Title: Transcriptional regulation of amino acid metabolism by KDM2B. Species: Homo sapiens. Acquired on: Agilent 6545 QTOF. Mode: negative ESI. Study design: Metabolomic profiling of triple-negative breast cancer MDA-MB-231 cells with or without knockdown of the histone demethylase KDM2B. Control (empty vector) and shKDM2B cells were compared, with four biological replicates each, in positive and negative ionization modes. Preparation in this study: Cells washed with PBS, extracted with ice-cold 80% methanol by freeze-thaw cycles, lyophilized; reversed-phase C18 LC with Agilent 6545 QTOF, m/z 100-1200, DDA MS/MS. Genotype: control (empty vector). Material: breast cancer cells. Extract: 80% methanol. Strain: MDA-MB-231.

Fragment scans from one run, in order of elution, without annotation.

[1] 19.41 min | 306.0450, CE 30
(175.0194 100)
(174.0244 92)
(288.0343 75)
(289.0337 28)
(287.0392 26)
(262.0387 20)
(131.0123 19)
(244.0294 18)
(173.0270 16)
(130.0167 13)
(263.0353 13)
(261.0398 10)
(245.0231 8)
(218.0311 7)

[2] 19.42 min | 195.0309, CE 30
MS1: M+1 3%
(89.0033 100)
(130.9911 76)
(160.8398 56)
(148.9824 35)
(116.9982 35)
(193.0154 32)
(190.9991 31)
(61.0087 29)
(92.9276 23)
(177.0150 23)
(96.9584 17)
(195.0328 17)
(119.0141 16)
(181.0016 14)

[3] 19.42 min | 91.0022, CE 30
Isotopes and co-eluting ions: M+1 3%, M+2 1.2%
(72.9444 100)
(83.8004 58)
(61.0399 57)
(55.7932 56)

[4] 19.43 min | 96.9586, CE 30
(96.9584 100)
(78.9574 18)
(79.9557 5)

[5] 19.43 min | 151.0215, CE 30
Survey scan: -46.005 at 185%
(105.0160 100)
(104.0196 14)
(131.0123 14)
(89.0034 9)
(130.0153 9)
(58.9931 5)
(61.9242 5)

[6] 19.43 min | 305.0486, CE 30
(174.0224 100)
(175.0195 57)
(287.0390 54)
(173.0271 51)
(288.0347 48)
(262.0387 21)
(130.0153 18)
(261.0398 16)
(131.0123 16)
(244.0258 8)
(129.0199 7)
(157.1441 6)

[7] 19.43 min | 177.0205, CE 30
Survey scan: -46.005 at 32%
(101.0035 100)
(78.9574 62)
(158.9251 25)
(175.0038 20)
(92.9947 16)
(100.0069 15)
(141.8673 15)
(131.0152 12)
(113.0008 12)
(146.0259 9)
(132.0123 6)
(146.9610 6)

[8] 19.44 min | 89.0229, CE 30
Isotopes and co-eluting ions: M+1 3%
(89.0233 100)
(59.0125 6)
(72.5923 6)
(57.3331 4)
(69.7108 4)
(53.8422 4)
(54.4841 4)
(52.7877 4)

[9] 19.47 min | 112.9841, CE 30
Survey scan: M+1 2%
(68.9943 100)
(112.9845 5)

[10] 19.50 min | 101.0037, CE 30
(101.0035 100)
(69.4861 13)
(78.8431 11)
(83.3590 10)
(96.5936 10)
(80.3935 10)

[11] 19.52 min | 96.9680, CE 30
(78.9574 100)
(79.9557 28)

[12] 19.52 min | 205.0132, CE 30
(159.0082 100)
(158.0107 43)
(131.0121 22)
(130.0166 11)
(175.0194 5)

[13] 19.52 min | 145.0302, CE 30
(145.0300 100)
(101.0036 18)
(135.8894 12)
(72.9438 11)
(87.0244 11)
(116.8866 11)

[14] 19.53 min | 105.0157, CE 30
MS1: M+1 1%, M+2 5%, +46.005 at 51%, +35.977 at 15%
(71.2319 100)
(105.0179 48)
(98.2258 38)
(55.1847 34)

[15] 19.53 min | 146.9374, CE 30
(102.9473 100)
(59.0490 75)
(57.0795 70)
(139.0927 69)

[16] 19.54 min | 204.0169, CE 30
(158.0108 100)
(159.0082 90)
(131.0122 22)
(130.0168 19)
(157.0148 10)
(174.0244 8)
(175.0194 5)

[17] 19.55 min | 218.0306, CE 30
(218.0311 100)
(112.9840 10)
(87.0051 8)
(86.0085 3)
(71.1043 2)
(68.9943 2)
(200.0195 2)
(173.0249 2)
(189.0192 1)
(92.9947 1)
(116.0402 1)
(56.9925 1)
(95.9485 1)

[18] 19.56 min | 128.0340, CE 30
(128.0345 100)
(70.7254 79)
(106.4920 34)
(58.9953 34)
(124.4640 33)
(50.8128 32)
(79.1147 31)

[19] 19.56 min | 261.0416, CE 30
(130.0153 100)
(131.0124 67)
(218.0310 30)
(129.0200 29)
(217.0331 16)
(243.0303 11)
(244.0257 11)
(261.0397 9)
(219.0269 4)

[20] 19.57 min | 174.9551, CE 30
(146.9609 100)
(174.9555 13)
(101.0036 13)
(118.9644 7)
(100.0079 6)
(160.9755 5)
(146.0260 5)

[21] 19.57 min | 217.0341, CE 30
(217.0330 100)
(112.9837 8)
(87.0052 7)
(86.0085 6)
(101.0036 3)
(130.0167 3)
(129.0185 2)
(204.7907 2)
(68.9937 2)
(154.9403 2)
(182.0804 2)

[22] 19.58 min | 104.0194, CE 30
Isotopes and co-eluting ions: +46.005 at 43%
(72.9917 100)
(57.4895 81)
(95.7047 80)
(97.6888 76)
(50.5190 75)
(69.2548 75)

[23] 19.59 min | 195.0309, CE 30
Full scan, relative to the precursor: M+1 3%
(160.8405 100)
(89.0034 96)
(130.9912 70)
(96.9585 58)
(116.9981 52)
(195.0302 43)
(61.0087 43)
(190.9991 39)
(193.0154 33)
(148.9841 17)
(119.0141 13)
(176.0185 12)
(164.8331 10)
(119.9917 10)
(167.2110 9)

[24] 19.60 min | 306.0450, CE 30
(174.0242 100)
(175.0193 87)
(288.0335 57)
(289.0334 37)
(287.0397 29)
(72.9444 16)
(262.0387 15)
(131.0123 12)
(130.0167 10)
(102.1338 9)
(173.0270 9)
(109.9152 9)
(95.9548 9)

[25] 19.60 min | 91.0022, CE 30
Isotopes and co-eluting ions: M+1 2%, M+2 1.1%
(81.6112 100)
(69.2494 91)
(70.3528 86)

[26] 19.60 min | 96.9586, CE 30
(96.9584 100)
(78.9574 13)
(79.9557 4)
(69.7385 1)

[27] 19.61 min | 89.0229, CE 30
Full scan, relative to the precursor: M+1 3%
(89.0232 100)
(60.9920 8)
(71.6362 7)
(51.2916 4)
(77.3861 4)

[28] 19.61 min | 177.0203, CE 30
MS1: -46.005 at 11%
(101.0037 100)
(78.9574 38)
(175.0037 18)
(146.0257 15)
(100.0078 15)
(158.9250 14)
(141.8673 11)
(131.0138 8)
(113.0008 6)

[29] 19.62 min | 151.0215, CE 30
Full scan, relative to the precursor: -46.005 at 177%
(105.0158 100)
(104.0196 22)
(131.0123 15)
(109.1400 7)

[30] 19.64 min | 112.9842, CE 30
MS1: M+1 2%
(68.9942 100)
(112.9846 5)

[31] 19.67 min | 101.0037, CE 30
(101.0037 100)
(70.9329 27)
(71.5793 9)
(69.8834 9)
(56.7744 9)
(52.4899 7)

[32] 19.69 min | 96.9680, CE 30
(78.9574 100)
(79.9557 36)

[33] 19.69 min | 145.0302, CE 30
(145.0304 100)
(101.0036 22)
(87.0244 20)
(139.0103 8)
(86.0479 8)
(82.9591 7)

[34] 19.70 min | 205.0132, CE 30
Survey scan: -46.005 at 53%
(159.0084 100)
(158.0110 42)
(131.0123 24)
(130.0168 11)
(125.8719 9)
(157.8622 8)
(176.9704 7)
(175.0194 6)
(101.0036 6)
(161.0224 6)

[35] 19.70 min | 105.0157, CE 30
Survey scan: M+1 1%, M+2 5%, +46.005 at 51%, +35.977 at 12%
(105.0179 100)
(71.2296 72)
(72.9917 51)
(72.8051 34)
(91.7235 32)
(51.0514 31)

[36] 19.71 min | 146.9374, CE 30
(102.9473 100)
(61.9034 52)
(94.2978 49)
(62.1044 49)
(91.9154 46)
(56.0908 46)

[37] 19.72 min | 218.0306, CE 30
(218.0311 100)
(112.9838 13)
(87.0052 7)
(68.9943 6)
(101.0036 5)
(131.0123 3)
(86.0093 2)

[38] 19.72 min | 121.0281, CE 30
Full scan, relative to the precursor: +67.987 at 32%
(121.0281 100)
(71.3895 7)
(113.4213 4)
(107.4532 4)
(81.9683 4)
(97.7163 4)
(101.7754 4)
(103.4295 4)

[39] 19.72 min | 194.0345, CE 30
(89.0042 100)
(96.9581 50)
(116.9982 43)
(61.0087 42)
(162.8381 39)
(130.9910 38)
(190.9991 38)
(88.0075 27)
(116.0023 19)
(148.9841 17)
(192.0197 15)
(58.9931 15)
(158.8450 14)
(119.0141 12)
(164.0351 12)
(55.0384 11)

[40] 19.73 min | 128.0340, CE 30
(128.0345 100)
(72.9432 32)
(80.2767 31)
(110.7307 29)
(94.3256 28)
(85.1898 28)
(65.0385 26)
(75.7424 25)

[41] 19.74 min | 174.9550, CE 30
(146.9593 100)
(101.0036 21)
(100.0078 10)
(118.9648 9)
(146.0256 9)
(145.0285 5)

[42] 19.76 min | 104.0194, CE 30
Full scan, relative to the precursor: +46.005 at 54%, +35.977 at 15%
(72.9917 100)
(72.0915 76)
(72.2340 75)
(63.7129 60)

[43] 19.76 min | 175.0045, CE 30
(146.9594 100)
(101.0037 23)
(146.0257 12)
(100.0069 11)
(118.9647 8)

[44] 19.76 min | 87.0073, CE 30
(87.0075 100)
(72.1502 29)
(60.3426 28)

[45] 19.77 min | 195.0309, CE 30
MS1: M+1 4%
(160.8421 100)
(89.0041 58)
(96.9584 32)
(130.9905 29)
(116.9995 26)
(193.0155 22)
(190.9988 21)
(195.0302 17)
(61.0087 17)
(148.9824 7)
(119.0141 6)
(88.0075 6)
(177.0150 5)
(92.9276 5)
(192.0020 5)
(185.2199 4)

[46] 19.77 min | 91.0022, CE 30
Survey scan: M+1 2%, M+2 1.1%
(72.5126 100)
(53.9457 68)
(82.0422 66)
(69.1086 65)
(57.4251 63)
(66.4275 62)
(56.9578 57)

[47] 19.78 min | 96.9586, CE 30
(96.9584 100)
(78.9574 12)
(79.9557 4)

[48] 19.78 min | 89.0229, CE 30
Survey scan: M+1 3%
(89.0232 100)
(59.0125 6)
(71.9547 5)
(71.0123 5)
(60.9916 4)

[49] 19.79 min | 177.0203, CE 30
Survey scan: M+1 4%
(101.0036 100)
(78.9574 27)
(175.0038 22)
(146.0257 17)
(100.0078 14)
(141.8672 10)
(158.9248 9)
(131.0135 7)

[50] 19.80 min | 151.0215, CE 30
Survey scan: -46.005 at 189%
(105.0156 100)
(131.0123 12)
(104.0196 10)
(72.0764 8)
(90.9897 8)
(89.0034 7)

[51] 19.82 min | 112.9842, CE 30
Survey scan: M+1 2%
(68.9943 100)
(112.9840 4)

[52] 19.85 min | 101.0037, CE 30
(101.0036 100)
(72.1770 12)
(73.1902 7)
(85.5571 7)
(86.5803 7)
(74.4389 7)

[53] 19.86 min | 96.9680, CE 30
(78.9574 100)
(79.9557 33)

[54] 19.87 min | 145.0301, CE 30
(145.0302 100)
(87.0244 20)
(101.0036 20)
(100.0078 5)
(71.8859 5)
(73.9896 5)

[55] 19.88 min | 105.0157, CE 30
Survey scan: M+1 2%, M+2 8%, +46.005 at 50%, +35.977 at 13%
(105.0180 100)
(72.9917 51)
(72.0625 25)
(95.0395 19)

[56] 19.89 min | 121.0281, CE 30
(121.0280 100)
(71.6794 7)
(98.4478 5)
(97.2925 4)
(74.1777 4)
(50.8015 3)

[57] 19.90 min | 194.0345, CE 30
(89.0034 100)
(96.9585 46)
(130.9907 46)
(61.0087 43)
(88.0075 34)
(116.9994 34)
(190.9991 30)
(162.8381 24)
(116.0023 22)
(146.0259 19)
(158.8450 16)
(190.0015 16)
(148.9841 14)
(119.0153 14)
(192.0197 13)
(75.0075 12)
(176.0185 11)
(183.8361 10)

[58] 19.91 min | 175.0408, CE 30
(146.9595 100)
(175.0413 39)
(101.0037 29)
(146.0260 26)
(100.0070 17)
(118.9648 10)
(145.0288 9)
(131.0138 5)

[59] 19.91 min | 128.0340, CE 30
(128.0345 100)
(71.6696 59)
(52.1025 28)
(71.4016 28)
(64.4397 26)
(84.5520 25)
(63.9271 25)
(77.7055 25)

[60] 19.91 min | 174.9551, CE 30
(146.9595 100)
(101.0039 26)
(100.0069 12)
(146.0262 11)
(118.9647 8)
(145.0290 7)
(131.0144 6)

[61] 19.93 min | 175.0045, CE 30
(146.9595 100)
(101.0036 29)
(146.0260 18)
(100.0070 16)
(145.0289 9)
(118.9651 6)
(131.0140 5)

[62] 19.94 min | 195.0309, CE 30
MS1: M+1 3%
(160.8403 100)
(89.0034 41)
(116.9982 22)
(96.9583 18)
(193.0151 17)
(61.0089 16)
(130.9909 14)
(190.9991 14)
(195.0302 10)
(119.0141 7)
(92.9276 6)
(88.0075 6)
(162.8381 5)
(116.0023 4)
(146.0259 4)

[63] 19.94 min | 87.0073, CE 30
(87.0075 100)
(52.7695 30)
(66.5720 28)
(52.0711 27)

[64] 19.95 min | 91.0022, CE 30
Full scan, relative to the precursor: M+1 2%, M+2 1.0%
(80.0147 100)
(79.5302 95)
(57.6623 94)
(63.1603 93)
(58.0631 92)

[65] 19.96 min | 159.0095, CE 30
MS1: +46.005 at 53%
(159.0103 100)
(101.0037 19)
(130.9829 15)
(100.0079 11)
(114.9875 5)
(102.9869 4)
(131.9835 3)

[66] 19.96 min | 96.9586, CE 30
(96.9584 100)
(78.9575 12)
(79.9557 4)

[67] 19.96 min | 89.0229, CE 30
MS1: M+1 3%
(89.0233 100)
(60.9916 8)
(79.9618 4)
(59.0125 4)

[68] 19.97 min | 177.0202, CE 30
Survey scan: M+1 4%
(101.0035 100)
(146.0257 22)
(175.0038 20)
(78.9573 19)
(100.0077 11)
(158.9247 8)
(141.8671 7)
(131.0152 5)

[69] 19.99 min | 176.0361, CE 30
(101.0037 100)
(146.0258 42)
(100.0069 26)
(78.9575 23)
(146.9592 15)
(158.9248 9)
(176.0350 8)
(131.0140 7)
(174.0087 7)

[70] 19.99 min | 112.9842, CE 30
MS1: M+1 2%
(68.9943 100)
(112.9839 4)

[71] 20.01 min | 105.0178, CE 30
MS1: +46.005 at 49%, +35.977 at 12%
(105.0182 100)
(72.9917 46)
(75.0068 21)
(72.0631 18)
(77.0091 14)

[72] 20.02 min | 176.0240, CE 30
(101.0035 100)
(146.0258 50)
(146.9609 45)
(100.0077 29)
(78.9574 21)
(158.9247 8)
(131.0148 8)
(145.0284 7)
(174.0091 6)
(118.9648 5)

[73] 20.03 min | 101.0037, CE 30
(101.0035 100)
(56.0100 6)
(72.9396 6)
(63.0002 5)
(54.9278 5)

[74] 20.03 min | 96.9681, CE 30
(78.9574 100)
(79.9557 32)
